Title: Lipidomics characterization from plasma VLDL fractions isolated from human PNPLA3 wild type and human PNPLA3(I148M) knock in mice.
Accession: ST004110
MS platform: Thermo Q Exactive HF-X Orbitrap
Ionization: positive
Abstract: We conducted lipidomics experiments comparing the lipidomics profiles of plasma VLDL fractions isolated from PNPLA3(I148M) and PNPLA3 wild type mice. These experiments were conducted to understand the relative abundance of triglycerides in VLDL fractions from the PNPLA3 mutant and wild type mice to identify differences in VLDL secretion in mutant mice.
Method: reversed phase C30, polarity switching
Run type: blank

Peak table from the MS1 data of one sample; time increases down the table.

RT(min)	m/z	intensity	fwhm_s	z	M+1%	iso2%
20.55	531.5251	2.5e5	4	-	-	-
20.58	249.1551	2.4e5	14	-	-	-
20.58	272.9696	2.4e5	11	-	-	-
20.58	313.1979	2.1e5	11	-	-	-
20.59	249.1706	2.7e5	265	-	-	-
20.59	211.0965	2.6e5	13	-	-	-
20.59	787.6874	2.5e5	16	-	-	-
20.59	343.2239	2.2e5	16	-	-	-
20.59	327.1776	2.0e5	11	-	-	-
20.59	202.1379	2.0e5	10	-	-	-
20.59	294.1552	1.9e5	10	-	-	-
20.59	207.1491	1.7e5	8	-	-	-
20.61	287.1465	2.9e5	57	-	-	-
20.61	340.3321	2.7e5	16	-	-	-
20.61	224.8584	2.7e5	83	-	-	-
20.61	232.1544	2.6e5	29	-	-	-
20.61	313.9960	2.4e5	30	-	-	-
20.62	1787.5061	3.2e5	3	-	-	-
20.62	1797.5031	2.8e5	5	-	-	-
20.62	560.5596	2.4e5	31	-	-	-
20.62	244.1404	2.0e5	8	-	-	-
20.64	1748.4818	4.9e5	5	1	132	-
20.64	494.4765	2.5e5	11	-	-	-
20.64	219.1450	2.4e5	11	-	-	-
20.64	261.1959	1.9e5	6	-	-	-
20.64	341.1566	1.8e5	7	-	-	-
20.65	723.5164	3.6e5	18	-	-	-
20.65	704.6928	2.6e5	13	-	-	-
20.65	243.1564	2.4e5	24	-	-	-
20.65	325.1982	2.3e5	21	-	-	-
20.65	251.1250	2.2e5	6	-	-	-
20.65	837.5919	2.0e5	10	-	-	-
20.66	425.3662	2.8e5	50	-	-	-
20.66	351.3297	2.7e5	58	-	-	-
20.66	241.2021	2.4e5	34	-	-	-
20.66	254.1609	2.4e5	8	-	-	-
20.66	859.7612	2.4e5	24	-	-	-
20.68	203.1390	2.5e5	22	-	-	-
20.68	821.7428	2.2e5	10	-	-	-
20.68	255.2177	2.0e5	7	-	-	-
20.69	279.1814	3.2e5	84	-	-	-
20.69	444.3236	2.1e5	17	-	-	-
20.69	280.1760	2.1e5	12	-	-	-
20.69	337.2341	1.9e5	16	-	-	-
20.69	360.3235	1.7e5	4	-	-	-
20.69	311.1444	1.6e5	6	-	-	-
20.71	301.1619	3.0e5	130	-	-	-
20.71	202.1380	2.2e5	14	-	-	-
20.71	408.3322	2.0e5	7	-	-	-
20.71	341.1933	2.0e5	15	-	-	-
20.72	272.1547	3.9e5	255	-	-	-
20.72	1230.1683	3.5e5	5	-	-	-
20.74	246.1203	2.2e5	17	-	-	-
20.75	255.1449	1.9e5	6	-	-	-
20.77	307.2488	2.5e5	24	-	-	-
20.77	761.7554	2.1e5	8	-	-	-
20.77	277.2020	1.8e5	6	-	-	-
20.78	1822.5007	4.0e5	4	1	125	-
20.78	733.7240	2.0e5	7	-	-	-
20.80	898.7859	3.8e5	13	1	53	-
20.80	1853.5127	3.4e5	3	-	-	-
20.80	1847.5093	3.3e5	4	-	-	-
20.81	820.7395	3.7e5	12	-	-	-
20.81	265.2020	2.4e5	9	-	-	-
20.81	407.3350	2.3e5	10	-	-	-
20.81	1098.0892	2.0e5	8	-	-	-
20.81	496.3850	1.8e5	4	-	-	-
20.82	211.0965	2.5e5	10	-	-	-
20.82	283.2127	2.5e5	55	-	-	-
20.82	323.1451	2.1e5	11	-	-	-
20.84	235.1301	2.5e5	58	-	-	-
20.84	746.5630	2.3e5	10	-	-	-
20.85	226.1297	2.7e5	17	-	-	-
20.85	343.2240	2.2e5	5	-	-	-
20.85	248.1352	2.0e5	22	-	-	-
20.85	430.3639	1.9e5	5	-	-	-
20.87	235.1550	3.8e5	372	-	-	-
20.87	437.1933	3.6e5	226	-	-	-
20.87	872.7706	2.5e5	6	-	-	-
20.87	329.1932	2.2e5	38	-	-	-
20.87	323.1822	2.2e5	10	-	-	-
20.87	268.1397	2.2e5	13	-	-	-
20.87	506.5131	2.1e5	10	-	-	-
20.87	664.6442	2.0e5	4	-	-	-
20.88	223.1174	3.8e5	181	-	-	-
20.88	219.0858	2.6e5	19	-	-	-
20.88	332.1487	2.4e5	33	-	-	-
20.88	577.5131	1.8e5	6	-	-	-
20.90	759.7527	2.8e5	24	-	-	-
20.90	671.6809	2.5e5	6	-	-	-
20.90	549.4821	2.4e5	17	-	-	-
20.90	319.2843	2.3e5	20	-	-	-
20.90	372.2799	2.2e5	15	-	-	-
20.90	966.0408	2.1e5	17	-	-	-
20.90	438.2277	2.1e5	6	-	-	-
20.90	255.1449	1.9e5	12	-	-	-
20.91	289.1619	3.1e5	101	-	-	-
20.91	707.4916	2.3e5	19	-	-	-
20.91	294.1549	2.1e5	27	-	-	-
20.93	808.7394	3.3e5	20	1	63	-
